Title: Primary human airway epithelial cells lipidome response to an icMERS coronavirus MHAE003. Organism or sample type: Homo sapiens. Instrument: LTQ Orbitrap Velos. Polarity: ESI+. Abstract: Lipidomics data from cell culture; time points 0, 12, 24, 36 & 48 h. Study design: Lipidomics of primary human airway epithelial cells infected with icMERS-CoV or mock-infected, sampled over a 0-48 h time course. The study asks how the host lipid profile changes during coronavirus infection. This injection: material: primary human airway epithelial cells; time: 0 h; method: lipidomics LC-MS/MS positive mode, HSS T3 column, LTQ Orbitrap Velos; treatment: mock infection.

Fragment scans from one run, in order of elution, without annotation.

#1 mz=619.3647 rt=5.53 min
over 25%: 181.083 195.098 239.125 253.140 255.156 297.166 311.182 355.208 369.224 413.250 427.266 485.307 487.285 545.328 619.365
5 to 25%: 123.041 137.057 139.073 140.080 197.114 255.119 293.171 313.162 351.213 371.204 429.245 471.292 499.323

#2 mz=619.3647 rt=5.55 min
over 25%: 311.234 369.255 427.334 485.386 487.347 499.385 545.394 559.445
5 to 25%: 195.103 197.096 239.128 253.153 255.155 297.185 313.195 351.235 355.246 371.340 409.279 413.251 429.311 441.349 471.453 481.426 527.415 587.344 601.507
up to 5%: 561.406

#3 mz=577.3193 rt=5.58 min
over 25%: 181.083 195.099 253.140 255.119 311.182 313.162 371.204 503.280 577.314
5 to 25%: 123.041 137.057 139.073 140.081 179.104 197.114 209.114 237.146 239.125 255.156 297.166 309.203 313.195 325.198 355.208 369.224 385.220 429.245 445.239

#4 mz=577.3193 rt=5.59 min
over 25%: 253.207 255.165 311.244 313.235 369.289 371.278 385.284 429.337 445.341 503.406
5 to 25%: 181.106 195.143 197.115 239.153 295.236 297.230 309.268 325.253 355.298 427.314 443.348 485.397 488.400 502.481 517.409 519.403 545.418 559.526

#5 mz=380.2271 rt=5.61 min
over 25%: 88.100 89.101 293.191 335.245 345.247 362.285
5 to 25%: 99.076 113.127 119.044 123.136 140.117 157.168 179.218 236.197 292.208 294.305 318.346 320.302 321.373 322.325 334.285 336.117 344.368 348.248 350.323 363.282
up to 5%: 97.086 308.307

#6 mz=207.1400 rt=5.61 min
over 25%: 161.084 189.096
5 to 25%: 71.085 113.029 121.135 123.158 133.037 145.032 147.045 149.093 151.075 163.166 165.076 179.171
up to 5%: 109.132 189.892

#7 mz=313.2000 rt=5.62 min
over 25%: 123.093 197.065 239.151 255.257 295.267
5 to 25%: 137.172 138.101 139.049 155.106 165.171 169.124 177.152 179.144 181.094 183.144 185.236 195.189 199.160 211.177 225.227 235.254 253.302 267.249 277.267 281.304 283.241 285.243 296.263

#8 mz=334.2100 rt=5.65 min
over 25%: 316.260 317.288
5 to 25%: 97.047 101.122 113.066 123.138 169.183 171.159 251.232 260.123 274.222 292.230 299.190
up to 5%: 99.113 109.142 167.133 204.263 250.100 259.205 293.322

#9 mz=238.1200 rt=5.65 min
over 25%: 156.138 238.120
5 to 25%: 98.096 180.078
up to 5%: 178.122

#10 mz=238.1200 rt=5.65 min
over 25%: 156.166
5 to 25%: 178.152 180.111 219.216 220.163
up to 5%: 166.181

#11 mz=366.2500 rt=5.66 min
over 25%: 321.268 334.116 348.264 349.333
5 to 25%: 99.124 112.960 115.083 119.156 123.033 127.145 141.074 153.080 251.204 266.288 292.316 293.281 294.309 295.228 296.229 306.379 308.259 309.242 320.283 330.311 331.271
up to 5%: 120.081 278.280 319.365

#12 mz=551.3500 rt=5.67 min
over 25%: 423.403 439.341 457.247 475.290 477.327 491.373 493.315 517.356 519.318 533.383
5 to 25%: 123.086 126.994 181.073 211.102 215.042 227.012 269.185 285.126 325.308 327.216 329.153 345.259 365.350 403.241 419.268 438.446 495.358 523.832

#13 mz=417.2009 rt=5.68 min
over 25%: 329.221 381.264 398.317 399.274 400.251
5 to 25%: 122.999 169.121 181.127 195.119 197.126 211.091 213.114 255.183 269.191 271.182 283.246 285.218 287.238 325.221 343.207 357.298 359.221 370.294 371.298 382.298 384.290 385.333 387.218

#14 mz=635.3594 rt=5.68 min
over 25%: 253.140 311.182 369.224 561.321 635.357
5 to 25%: 123.041 137.057 139.073 140.080 181.083 195.099 197.114 239.125 255.119 255.156 295.187 297.166 313.162 355.208 371.204 383.239 413.250 427.266 429.245 443.262 487.285 503.281
up to 5%: 179.104

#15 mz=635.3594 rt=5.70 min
over 25%: 253.177 311.234 369.279 371.297 429.320 443.323 503.371 561.423
5 to 25%: 181.064 195.087 197.068 239.162 255.153 295.218 297.159 313.218 355.271 383.306 385.247 411.295 413.394 427.341 487.378 501.380 543.405 575.450 603.524 617.511

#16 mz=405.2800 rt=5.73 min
over 25%: 140.102 292.188 387.263 388.291
5 to 25%: 123.059 215.145 219.132 253.205 331.291 342.333 345.223 347.271 359.265 360.228 369.297 370.233 373.290 386.347
up to 5%: 197.079 232.997 316.213

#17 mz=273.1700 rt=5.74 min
over 25%: 171.146 255.189 256.176
5 to 25%: 138.184 183.160 213.191 215.158 227.246 229.227 231.184 237.238 241.218 245.208
up to 5%: 201.245 217.221

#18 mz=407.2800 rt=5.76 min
over 25%: 88.071 292.170 304.141 305.159 320.211 389.268 390.313
5 to 25%: 116.021 123.049 141.118 185.098 221.107 251.270 269.170 293.233 322.297 330.280 331.246 333.146 334.258 347.293 348.275 349.221 361.224 371.290 372.240 375.202 388.308

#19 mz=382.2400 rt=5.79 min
over 25%: 364.283 365.317
5 to 25%: 97.115 99.019 123.117 155.189 241.163 313.341 322.236 324.350 335.977 337.155 346.236 347.240 350.237 367.320
up to 5%: 138.086 228.113 231.202 266.244 284.202 294.241 308.265 321.315 325.392

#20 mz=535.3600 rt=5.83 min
over 25%: 211.090 213.124 215.053 229.097 251.147 255.126 269.137 271.093 309.169 327.181 329.196 343.190 387.353 403.297 423.307 441.271 459.357 461.315 477.348 503.304 517.443
5 to 25%: 123.056 181.095 313.188 389.237 425.324 443.426 475.322

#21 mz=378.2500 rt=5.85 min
over 25%: 292.208 360.216 361.167
5 to 25%: 99.106 123.082 157.089 239.278 304.330 321.317 343.206 346.264
up to 5%: 111.085 293.292 318.338 332.181

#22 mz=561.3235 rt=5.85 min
over 25%: 195.099 253.140 311.182 369.224 487.284 501.340 561.319
5 to 25%: 123.041 137.057 139.073 140.080 181.083 197.114 237.146 239.125 255.120 255.156 293.171 295.187 297.167 309.203 313.162 355.208 371.206 413.250 427.266 429.246 441.282

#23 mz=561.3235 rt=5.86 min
over 25%: 253.119 311.217 369.232 427.323 429.298 441.323 487.344 501.402
5 to 25%: 181.076 195.065 197.104 237.131 239.126 255.135 293.193 295.156 297.240 309.201 313.197 353.230 355.303 371.290 383.293 413.317 423.371 445.376 529.379 543.499

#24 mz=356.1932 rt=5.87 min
over 25%: 338.231 339.188
5 to 25%: 88.085 138.175 170.143 181.177 183.163 223.168 224.142 237.240 238.199 239.216 240.211 281.155 282.243 296.177 297.254 298.116 300.254 309.213 310.219 311.217 320.258 321.211 324.281 328.363 337.307 341.237

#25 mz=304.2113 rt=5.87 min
over 25%: 233.119 286.134 287.130
5 to 25%: 97.066 99.022 109.100 111.108 137.136 141.176 151.134 159.180 167.134 169.059 185.061 204.159 211.235 230.185 234.150 241.119 248.153 251.177 269.141 276.257
up to 5%: 113.059 220.029 227.184 229.112 272.213

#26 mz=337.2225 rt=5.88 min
over 25%: 254.155 306.298 321.267
5 to 25%: 293.243 320.242
up to 5%: 236.208

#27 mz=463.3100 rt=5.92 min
over 25%: 171.149 172.152
5 to 25%: 140.143
up to 5%: 292.201

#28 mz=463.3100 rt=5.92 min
over 25%: 171.127 172.145 445.341
5 to 25%: 292.191 334.320 369.225 387.346 403.354 405.373 431.299 444.350 446.247
up to 5%: 197.121 255.240 351.309

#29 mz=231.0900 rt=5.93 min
over 25%: 231.092
up to 5%: 105.033 147.080 149.059 161.096 173.095 173.132 175.015 175.075 175.111 185.059 185.132 189.090 189.127 203.070 203.106 203.142 213.090 213.127

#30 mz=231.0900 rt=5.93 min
over 25%: 173.195 175.039 185.225 189.121 203.123 213.121 214.106
5 to 25%: 105.097 112.144 123.122 161.094 171.164 184.151 195.193 199.221 201.238 203.788
up to 5%: 143.182 147.192 159.137

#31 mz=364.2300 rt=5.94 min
over 25%: 292.162 346.234
5 to 25%: 97.016 113.023 123.070 157.135 171.038 280.205 306.177 317.225 329.240 345.315 347.229
up to 5%: 99.047 140.098 262.226 304.345 318.240 319.319 322.233

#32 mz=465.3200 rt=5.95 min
over 25%: 174.089 292.236 447.399
5 to 25%: 156.122 407.395 448.258

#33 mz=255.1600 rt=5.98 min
over 25%: 154.058 195.120 237.159
5 to 25%: 123.043 137.087 139.070 140.113 155.046 181.115 197.095 209.143 219.166 236.225 238.148 240.100
up to 5%: 102.031 138.038 199.111 223.219

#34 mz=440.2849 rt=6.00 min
over 25%: 422.321 423.303
5 to 25%: 97.067 99.101 121.068 123.058 131.028 141.096 156.085 252.128 268.332 305.194 322.198 324.258 338.239 339.223 341.334 352.344 366.297 380.367 382.312 395.671 404.359 405.219 408.283 410.331 421.373
up to 5%: 291.216

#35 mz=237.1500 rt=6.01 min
over 25%: 179.132 195.099 219.188
5 to 25%: 109.125 121.111 123.126 137.128 161.200 163.137 177.080 181.152 191.164 201.188 209.158
up to 5%: 139.146 180.027

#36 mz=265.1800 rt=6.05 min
over 25%: 233.167 247.176
5 to 25%: 123.146 137.143 149.058 153.096 195.160 205.204 207.173 219.179 223.223 229.187 234.164 237.181
up to 5%: 248.177

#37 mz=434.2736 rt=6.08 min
over 25%: 334.337 335.280 376.320 399.264 416.342 417.268
5 to 25%: 99.123 111.098 113.025 121.134 123.091 125.098 139.061 157.023 167.157 169.110 299.365 323.026 329.278 341.211 359.225 371.270 374.327 389.298 393.199 398.454 402.411 415.694

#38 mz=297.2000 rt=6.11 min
over 25%: 196.065 237.171 265.202 279.215
5 to 25%: 123.062 139.160 140.114 163.182 165.120 169.129 181.091 195.156 219.276 223.184 239.252 251.199 253.265 261.226 280.223
up to 5%: 179.159 209.192 227.134 233.168

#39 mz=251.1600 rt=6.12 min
over 25%: 123.068 233.128
5 to 25%: 129.048 149.077 151.043 175.067 179.104 187.125 191.151 193.084 195.119 205.145 209.126 215.093 233.977
up to 5%: 113.050 140.081 223.198

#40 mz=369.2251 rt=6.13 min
over 25%: 295.209 309.262 337.251 351.276 354.317
5 to 25%: 122.974 137.064 169.049 177.041 179.089 183.071 195.155 197.096 215.215 235.093 237.130 239.136 251.220 253.187 255.233 279.145 281.177 305.284 311.223 323.367 333.302 341.303 352.288

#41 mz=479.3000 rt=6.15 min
over 25%: 160.085 366.307 391.312 392.302 447.308 461.351
5 to 25%: 140.104 142.090 265.188 292.266 320.187 334.308 339.248 365.278 367.278 379.321 385.306 403.291 415.350 419.270 420.338 421.314 438.814 460.354 462.299
up to 5%: 293.276 437.982 448.310

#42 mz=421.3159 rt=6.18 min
over 25%: 102.109 334.276 386.265 403.308
5 to 25%: 321.272 345.290 361.312 363.350 376.277 385.307 389.312 404.317
up to 5%: 347.344 375.243 402.362

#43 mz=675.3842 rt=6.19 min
over 25%: 356.193
5 to 25%: 253.140 311.182 342.178 675.388
up to 5%: 181.083 195.098

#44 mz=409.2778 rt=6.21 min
over 25%: 292.248 293.237 392.319
5 to 25%: 332.289 333.305 336.280 360.302 361.291 391.427
up to 5%: 123.105 334.278 349.272 390.328

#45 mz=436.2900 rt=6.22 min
over 25%: 418.372 419.371
5 to 25%: 102.102 103.058 123.142 292.251 335.355 337.207 363.403 373.341 378.327 390.362 391.320 392.394 395.444 401.366 404.328
up to 5%: 400.657

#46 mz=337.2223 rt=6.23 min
over 25%: 252.133 253.137 320.196
5 to 25%: 123.080 279.155 309.199 319.184
up to 5%: 263.161 277.175 292.201

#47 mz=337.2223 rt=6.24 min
over 25%: 319.185 320.192
5 to 25%: 252.128 253.105 309.318

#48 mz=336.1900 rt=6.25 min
over 25%: 252.147 318.195
5 to 25%: 308.218 318.803

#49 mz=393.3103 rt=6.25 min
over 25%: 292.212 293.205 320.248 376.306
5 to 25%: 123.100 374.344 375.300
up to 5%: 334.265

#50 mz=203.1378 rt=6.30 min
over 25%: 74.049 155.103 185.078
5 to 25%: 112.057 113.036 123.121 133.117 140.185 143.173 145.062 147.157 159.063 161.079 170.181 175.152

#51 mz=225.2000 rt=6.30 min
over 25%: 155.117
5 to 25%: 113.059 126.091 149.132 151.111 165.127 179.143 180.174 207.138 208.169
up to 5%: 109.101 121.101 207.173
